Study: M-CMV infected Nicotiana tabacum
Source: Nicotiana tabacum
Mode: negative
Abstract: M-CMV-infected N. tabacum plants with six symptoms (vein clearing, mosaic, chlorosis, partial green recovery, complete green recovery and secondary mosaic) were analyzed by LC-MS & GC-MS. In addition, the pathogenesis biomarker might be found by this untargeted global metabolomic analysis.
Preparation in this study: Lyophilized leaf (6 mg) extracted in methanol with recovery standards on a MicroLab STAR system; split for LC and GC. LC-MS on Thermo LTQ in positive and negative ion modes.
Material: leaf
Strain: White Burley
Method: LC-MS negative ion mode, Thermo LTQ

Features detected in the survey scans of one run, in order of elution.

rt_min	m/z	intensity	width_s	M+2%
6.41	386.7	7.2e2	2	-
6.42	144.1	2.9e3	25	-
6.42	258.7	9.5e2	15	-
6.42	330.5	7.5e2	6	-
6.44	176.1	8.1e2	15	-
6.44	278.6	7.3e2	10	-
6.44	88.2	2.8e3	21	-
6.44	170.1	9.5e2	28	-
6.44	314.5	7.3e2	7	-
6.44	400.3	7.3e2	2	-
6.44	445.9	7.2e2	2	-
6.48	81.0	3.8e3	23	-
6.48	111.1	2.5e3	20	-
6.48	244.3	1.2e3	4	-
6.48	250.4	1.7e3	5	-
6.48	308.2	6.8e2	3	-
6.49	222.1	1.3e3	8	-
6.51	236.6	1.9e3	9	-
6.51	314.1	7.7e2	6	-
6.51	264.2	7.0e2	15	-
6.56	192.9	2.0e3	20	-
6.57	236.2	1.0e3	8	-
6.58	86.1	1.1e3	4	-
6.58	315.1	6.9e2	12	-
6.64	316.6	7.0e2	8	-
6.65	251.1	8.4e2	10	-
6.66	314.6	7.2e2	11	-
6.68	192.2	9.4e2	7	-
6.69	236.7	1.7e3	17	-
6.69	279.0	1.1e3	3	-
6.71	278.5	6.7e2	14	-
6.73	282.6	7.5e2	5	-
6.74	251.0	6.9e2	8	-
6.77	178.3	2.4e3	9	-
6.82	86.2	1.0e3	4	-
6.86	88.2	2.4e3	11	-
7.08	88.1	2.1e3	26	-
7.12	222.2	1.4e3	5	-
7.20	222.1	9.6e2	7	-
7.39	222.1	1.3e3	4	-
